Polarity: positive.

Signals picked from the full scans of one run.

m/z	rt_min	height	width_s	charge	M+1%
656.315	3.63	5.7e3	2	-	-
598.355	3.63	5.1e3	4	-	-
525.051	3.63	4.7e3	2	-	-
646.576	3.63	4.1e4	2	2	42
754.431	3.63	3.4e4	2	-	-
646.325	3.63	2.8e4	2	2	109
233.199	3.63	8.5e3	3	-	-
312.150	3.63	6.2e3	2	-	-
456.186	3.64	3.7e4	2	2	43
709.444	3.64	8.9e3	2	2	74
756.340	3.64	7.4e3	1	1	37
478.976	3.64	7.1e3	2	3	73
475.157	3.64	6.7e3	2	2	48
480.625	3.64	6.6e3	2	3	70
231.907	3.64	6.0e3	8	-	-
448.200	3.64	5.0e3	2	-	-
493.651	3.66	9.2e3	2	3	72
731.457	3.66	8.0e3	2	2	76
495.301	3.66	7.7e3	2	3	75
177.953	3.66	5.3e3	24	-	-
593.333	3.67	1.4e4	2	1	39
508.661	3.68	8.2e3	2	-	-
158.961	3.68	6.9e3	114	-	-
510.312	3.68	6.8e3	3	-	-
753.469	3.68	6.7e3	2	2	90
199.187	3.68	4.8e3	14	-	-
255.942	3.68	1.2e4	3	-	-
580.345	3.68	6.8e3	2	-	-
236.999	3.69	5.8e3	35	-	-
61.008	3.69	4.7e3	90	-	-
718.434	3.69	1.6e4	3	-	-
523.001	3.69	1.2e4	2	3	77
546.363	3.69	9.3e3	2	1	28
524.987	3.69	7.0e3	2	3	53
542.328	3.69	6.4e3	2	-	-
185.115	3.69	4.7e3	8	-	-
775.483	3.70	6.9e3	2	2	74
735.465	3.71	6.4e3	5	-	-
959.915	3.71	5.1e3	2	2	79
950.681	3.71	5.0e3	2	-	-
950.935	3.71	4.7e3	2	-	-
81.520	3.71	1.4e4	84	-	-
279.092	3.71	8.6e3	48	-	-
537.677	3.72	9.6e3	2	3	85
539.328	3.72	7.6e3	2	3	80
735.455	3.72	5.6e3	3	-	-
317.152	3.73	1.8e4	2	2	39
595.598	3.73	1.1e4	1	-	-
326.157	3.73	9.3e3	2	2	34
298.178	3.73	7.8e3	2	2	41
470.263	3.73	7.0e3	2	-	-
617.329	3.73	5.1e3	2	-	-
380.278	3.73	4.7e3	2	-	-
556.347	3.73	2.8e4	3	1	28
690.441	3.73	1.2e4	2	-	-
552.351	3.73	1.1e4	2	3	84
424.305	3.73	6.9e3	2	1	30
554.002	3.73	6.7e3	2	3	95
714.440	3.74	8.8e3	2	-	-
538.338	3.74	8.3e3	3	-	-
82.014	3.74	5.7e3	116	-	-
337.226	3.75	4.1e4	2	1	23
567.029	3.75	9.9e3	2	3	72
568.681	3.75	6.7e3	2	3	81
718.434	3.75	3.3e4	2	1	29
740.416	3.75	2.8e4	2	1	36
560.344	3.75	1.8e4	2	1	43
255.942	3.75	1.2e4	6	-	-
272.936	3.75	7.5e3	4	-	-
142.976	3.76	3.3e4	90	-	-
326.085	3.76	1.4e4	2	-	-
477.211	3.76	6.9e3	2	2	51
725.368	3.76	5.5e3	2	2	57
124.086	3.76	5.3e3	29	-	-
328.082	3.76	4.6e3	2	-	-
581.702	3.76	7.4e3	2	3	84
641.932	3.76	6.1e3	2	-	-
748.579	3.76	5.4e3	3	2	55
583.353	3.76	5.0e3	2	3	84
706.434	3.77	1.2e4	2	1	33
914.299	3.77	7.1e3	2	-	-
914.092	3.77	7.3e3	2	-	-
761.585	3.77	6.8e3	6	3	113
913.889	3.77	5.9e3	3	-	-
761.746	3.77	5.6e3	2	3	129
596.714	3.78	5.1e3	2	-	-
751.459	3.78	1.2e4	5	1	16
773.440	3.78	5.5e3	4	-	-
385.147	3.79	2.3e4	2	1	17
756.416	3.79	1.2e4	3	1	33
185.113	3.79	4.5e3	5	-	-
734.445	3.79	1.3e4	3	-	-
760.581	3.79	1.1e4	13	-	-
855.406	3.80	1.3e4	2	1	35
505.721	3.80	3.2e4	2	2	46
118.064	3.80	9.1e3	73	-	-
524.692	3.80	5.7e3	2	2	57
497.733	3.80	5.1e3	2	1	39
544.347	3.82	3.6e4	2	1	26
720.938	3.82	2.7e4	2	-	-
526.337	3.82	2.4e4	2	1	27
379.703	3.82	1.7e4	2	2	38
684.431	3.82	1.2e4	2	1	42
721.075	3.82	1.1e4	1	-	-
742.929	3.82	1.0e4	2	-	-
562.600	3.82	8.7e3	2	-	-
365.231	3.82	7.5e3	5	-	-
726.460	3.82	7.0e3	2	-	-
588.373	3.82	6.6e3	2	-	-
724.420	3.82	5.8e3	13	1	34
144.101	3.82	5.2e3	2	-	-
748.726	3.82	4.0e4	3	1	16
712.425	3.82	1.7e4	4	1	32
786.404	3.82	6.6e3	4	-	-
430.332	3.83	2.1e4	3	1	25
730.429	3.83	1.5e4	2	1	23
676.797	3.83	1.4e4	2	2	65
657.825	3.83	1.0e4	2	2	54
231.907	3.83	6.6e3	4	-	-
572.341	3.83	6.1e3	2	-	-
430.327	3.83	1.4e4	2	1	37
255.945	3.84	1.2e4	2	-	-
581.145	3.85	7.4e3	2	-	-
307.662	3.85	6.0e3	3	-	-
401.726	3.85	4.6e3	3	2	57
388.707	3.85	4.5e3	3	-	-
739.753	3.86	4.1e4	2	-	-
158.117	3.86	3.8e4	3	1	9
540.591	3.86	3.7e4	2	-	-
756.950	3.86	3.1e4	3	-	-
716.943	3.86	3.0e4	2	-	-
418.208	3.86	3.0e4	3	2	45
739.962	3.86	2.9e4	3	-	-
482.312	3.86	2.6e4	3	1	28
578.238	3.86	2.4e4	2	-	-
741.365	3.86	2.2e4	3	-	-
818.420	3.86	2.0e4	3	1	43
464.300	3.86	1.6e4	2	1	25
698.713	3.86	1.4e4	2	-	-
558.917	3.86	1.4e4	2	-	-
841.437	3.86	1.2e4	3	-	-
835.408	3.86	1.2e4	3	1	37
378.722	3.86	1.1e4	3	2	62
522.757	3.86	1.1e4	2	-	-
717.080	3.86	1.0e4	2	-	-
841.244	3.86	8.5e3	2	-	-
435.695	3.86	8.2e3	3	2	43
740.094	3.86	7.9e3	2	-	-
123.080	3.86	7.2e3	2	-	-
386.915	3.86	7.2e3	2	-	-
739.488	3.86	7.0e3	3	-	-
408.275	3.86	6.6e3	3	-	-
298.657	3.86	5.9e3	3	-	-
841.040	3.86	5.8e3	3	-	-
640.337	3.86	5.6e3	2	-	-
426.214	3.86	5.4e3	3	-	-
579.635	3.86	5.2e3	2	-	-
420.696	3.86	4.9e3	3	2	63
322.668	3.86	4.6e3	3	-	-
342.228	3.86	4.6e3	3	-	-
500.322	3.86	2.7e4	3	1	25
377.705	3.86	1.1e4	3	2	39
312.682	3.86	1.0e4	3	2	50
428.686	3.86	1.0e4	3	-	-
598.354	3.86	7.3e3	4	1	42
405.688	3.86	5.7e3	3	2	44
429.193	3.86	4.8e3	3	-	-
232.618	3.87	6.8e3	3	-	-
494.292	3.87	5.3e3	2	-	-
240.651	3.87	4.5e3	6	-	-
740.478	3.89	1.0e4	3	-	-
751.465	3.89	5.6e3	4	-	-
255.942	3.90	1.2e4	17	-	-
770.429	3.90	2.9e4	3	1	30
239.966	3.90	8.0e3	104	-	-
686.446	3.91	2.7e4	2	-	-
528.353	3.91	1.3e4	2	1	26
704.729	3.91	1.2e4	2	-	-
510.338	3.91	7.5e3	2	1	30
371.706	3.91	6.0e3	2	2	41
560.622	3.91	5.4e3	1	-	-
546.363	3.91	2.3e4	2	1	28
742.425	3.91	8.6e3	3	-	-
414.336	3.91	8.0e3	2	-	-
231.907	3.91	6.3e3	5	-	-
428.314	3.92	1.0e4	2	1	25
718.442	3.93	2.8e4	3	-	-
740.424	3.93	2.0e4	3	-	-
710.406	3.93	8.2e3	2	-	-
399.769	3.93	5.5e3	24	2	44
758.571	3.94	5.9e3	18	-	-
430.328	3.94	5.2e3	2	-	-
754.426	3.95	2.9e4	3	1	30
730.426	3.95	6.8e3	2	-	-
760.583	3.96	1.5e4	16	-	-
719.441	3.96	1.0e4	4	-	-
782.566	3.96	6.2e3	6	1	62
714.397	3.96	4.8e3	5	-	-
676.424	3.96	7.8e3	2	-	-
942.507	3.96	6.5e3	3	-	-
481.280	3.97	1.8e4	2	-	-
301.144	3.97	9.1e3	2	-	-
463.267	3.97	8.7e3	2	1	33
503.260	3.97	8.0e3	2	-	-
373.201	3.97	6.9e3	2	-	-
883.599	3.97	6.3e3	3	-	-
355.191	3.97	5.2e3	2	-	-
808.575	3.97	4.7e3	2	-	-
787.602	3.98	7.1e3	16	-	-
752.417	3.99	2.0e4	2	1	35
538.337	3.99	7.3e3	2	-	-
761.587	3.99	6.3e3	16	-	-
728.421	4.00	6.2e3	3	-	-
724.696	4.00	3.0e4	2	-	-
558.607	4.00	2.1e4	2	-	-
684.429	4.00	8.3e3	2	-	-
708.448	4.00	7.5e3	2	-	-
644.399	4.00	6.8e3	2	-	-
500.320	4.01	5.5e3	2	-	-
370.698	4.01	5.3e3	2	-	-
772.435	4.01	4.5e3	3	-	-
151.034	4.01	9.1e3	2	-	-
786.599	4.02	1.4e4	19	-	-
659.843	4.02	4.8e3	2	-	-
788.610	4.02	4.7e3	5	-	-
712.425	4.03	3.3e4	2	1	31
710.408	4.03	6.2e3	2	-	-
574.358	4.03	2.5e4	3	1	27
158.026	4.03	2.0e4	13	-	-
544.348	4.04	1.5e4	2	-	-
732.730	4.04	1.1e4	2	-	-
239.966	4.04	7.5e3	4	-	-
231.904	4.04	6.0e3	3	-	-
770.417	4.04	4.9e3	3	-	-
412.776	4.04	4.7e3	27	2	50
414.336	4.05	2.0e4	2	1	30
586.362	4.05	5.7e3	2	-	-
585.377	4.05	4.5e3	1	-	-
750.462	4.05	2.6e4	2	1	33
719.474	4.05	1.0e4	2	1	42
595.168	4.05	7.0e3	2	-	-
533.751	4.05	6.2e3	2	2	56
594.178	4.05	6.0e3	2	-	-
594.969	4.05	5.7e3	2	-	-
307.199	4.06	1.4e4	2	-	-
329.182	4.06	9.3e3	2	-	-
603.974	4.06	8.0e3	2	-	-
604.179	4.06	6.0e3	2	1	62
749.468	4.06	5.7e3	2	-	-
612.778	4.07	8.0e3	2	-	-
612.980	4.07	5.9e3	2	-	-
611.989	4.07	5.2e3	2	-	-
621.584	4.07	7.4e3	2	-	-
846.950	4.07	6.7e3	3	3	78
621.386	4.07	6.7e3	2	-	-
621.785	4.07	6.0e3	2	-	-
620.793	4.07	5.8e3	2	-	-
620.593	4.08	7.1e3	2	-	-
546.363	4.08	3.7e4	2	1	25
686.448	4.08	2.3e4	2	1	31
726.713	4.08	1.1e4	1	-	-
704.729	4.08	9.6e3	1	-	-
630.390	4.08	8.1e3	2	-	-
144.101	4.08	7.5e3	2	-	-
629.400	4.08	7.0e3	2	-	-
630.591	4.08	6.9e3	2	-	-
629.600	4.08	5.9e3	2	-	-
630.193	4.08	5.4e3	2	-	-
371.706	4.08	5.2e3	2	-	-
782.243	4.08	5.2e3	2	-	-
847.457	4.08	4.9e3	4	-	-
740.406	4.09	2.5e4	1	-	-
526.338	4.09	2.0e4	2	1	28
742.410	4.09	1.7e4	2	1	35
639.197	4.09	8.0e3	2	1	58
638.205	4.09	6.9e3	2	-	-
639.394	4.09	6.8e3	2	1	60
638.995	4.09	5.8e3	2	-	-
638.401	4.09	5.5e3	1	-	-
702.444	4.09	3.6e4	2	1	32
544.347	4.09	2.8e4	2	1	24
805.241	4.09	8.7e3	2	-	-
647.211	4.09	5.8e3	2	-	-
648.203	4.09	5.8e3	2	-	-
543.005	4.09	4.5e3	2	-	-
793.497	4.09	4.5e3	1	-	-
543.172	4.10	5.0e3	2	-	-
550.345	4.10	4.9e3	1	-	-
657.801	4.10	4.5e3	1	-	-
665.612	4.10	8.5e3	2	-	-
551.173	4.10	6.3e3	2	-	-
664.820	4.10	6.2e3	2	-	-
656.606	4.10	4.9e3	2	-	-
788.611	4.10	4.7e3	6	-	-
854.004	4.11	1.1e4	3	-	-
993.339	4.11	8.0e3	2	3	104
674.416	4.11	7.4e3	2	-	-
664.619	4.11	7.3e3	2	-	-
557.682	4.11	7.2e3	2	-	-
565.023	4.11	6.7e3	2	-	-
673.426	4.11	6.4e3	2	-	-
665.811	4.11	6.1e3	2	-	-
859.139	4.11	5.5e3	3	-	-
373.200	4.11	5.2e3	2	-	-
231.904	4.11	5.1e3	2	-	-
557.512	4.11	4.9e3	2	3	101
851.732	4.11	4.9e3	2	-	-
674.215	4.11	4.8e3	2	-	-
989.345	4.12	1.9e4	3	3	190
995.840	4.12	1.6e4	2	3	95
854.011	4.12	1.4e4	3	-	-
853.865	4.12	1.2e4	2	-	-
848.297	4.12	1.2e4	3	-	-
853.717	4.12	1.1e4	3	-	-
255.945	4.12	9.6e3	4	-	-
995.673	4.12	8.7e3	3	3	214
848.731	4.12	8.0e3	3	-	-
993.179	4.12	7.5e3	3	3	131
853.579	4.12	7.0e3	3	-	-
854.290	4.12	6.9e3	3	-	-
986.676	4.12	6.5e3	3	-	-
851.581	4.12	6.5e3	3	-	-
674.617	4.12	5.8e3	2	-	-
673.627	4.12	5.0e3	2	-	-
747.388	4.12	4.7e3	2	-	-
851.721	4.12	4.5e3	3	-	-
564.851	4.12	4.5e3	1	3	153
502.251	4.12	4.5e3	2	-	-
989.510	4.12	3.2e4	3	3	102
770.467	4.12	2.3e4	3	1	40
848.583	4.12	1.0e4	3	-	-
854.150	4.12	8.8e3	3	-	-
296.115	4.12	7.5e3	3	-	-
848.159	4.12	7.3e3	3	-	-
989.174	4.12	6.3e3	3	-	-
573.185	4.12	6.2e3	2	-	-
572.521	4.12	6.2e3	1	2	62
682.430	4.12	4.7e3	2	-	-
571.535	4.12	4.5e3	2	-	-
590.391	4.13	2.8e4	3	1	27
993.351	4.13	8.9e3	4	3	93
579.694	4.13	8.1e3	2	-	-
691.037	4.13	6.5e3	2	-	-
758.441	4.13	6.4e3	3	-	-
579.862	4.13	6.4e3	2	-	-
579.039	4.13	5.6e3	2	-	-
691.237	4.13	5.6e3	2	-	-
580.691	4.13	5.2e3	2	-	-
580.520	4.13	4.5e3	1	-	-
572.365	4.13	8.8e3	2	-	-
587.036	4.13	7.6e3	2	-	-
587.200	4.13	7.2e3	2	-	-
859.287	4.13	5.6e3	3	-	-
719.094	4.14	4.3e4	2	1	38
378.713	4.14	4.1e4	2	2	40
740.729	4.14	3.7e4	2	-	-
524.590	4.14	1.9e4	2	-	-
560.811	4.14	1.3e4	1	-	-
720.240	4.14	1.1e4	1	-	-
594.371	4.14	6.5e3	2	3	69
594.538	4.14	6.3e3	2	-	-
593.710	4.14	5.7e3	2	-	-
595.198	4.14	5.7e3	2	-	-
369.709	4.14	5.6e3	2	-	-
709.640	4.14	5.5e3	1	-	-
724.481	4.14	5.4e3	2	-	-
587.693	4.14	5.0e3	2	-	-
320.672	4.14	4.5e3	1	-	-
601.708	4.14	7.7e3	2	-	-
593.546	4.14	5.8e3	2	-	-
602.539	4.14	5.4e3	2	-	-
601.054	4.14	5.1e3	2	-	-
609.208	4.15	6.5e3	2	-	-
610.039	4.15	5.1e3	1	-	-
601.536	4.15	5.1e3	2	3	118
988.479	4.15	1.2e4	3	-	-
990.936	4.15	5.7e3	3	-	-
616.381	4.15	5.1e3	2	-	-
617.213	4.15	4.6e3	2	-	-
771.078	4.16	2.4e4	2	3	126
588.048	4.16	5.7e3	2	2	84
990.817	4.16	5.3e3	3	-	-
623.717	4.16	4.8e3	2	-	-
158.117	4.16	3.9e4	3	1	10
588.300	4.16	5.5e3	2	-	-
482.312	4.17	3.4e4	2	1	25
684.431	4.17	3.1e4	2	1	31
377.706	4.17	2.5e4	2	2	39
716.943	4.17	2.3e4	2	-	-
738.932	4.17	2.2e4	2	-	-
540.774	4.17	1.7e4	1	-	-
560.069	4.17	1.6e4	2	-	-
464.299	4.17	1.4e4	2	-	-
722.467	4.17	1.2e4	3	1	35
640.405	4.17	1.1e4	2	-	-
522.757	4.17	7.7e3	1	-	-
560.215	4.17	7.4e3	1	-	-
800.407	4.17	4.7e3	4	-	-
631.223	4.17	4.5e3	2	-	-
730.429	4.18	1.2e4	2	1	41
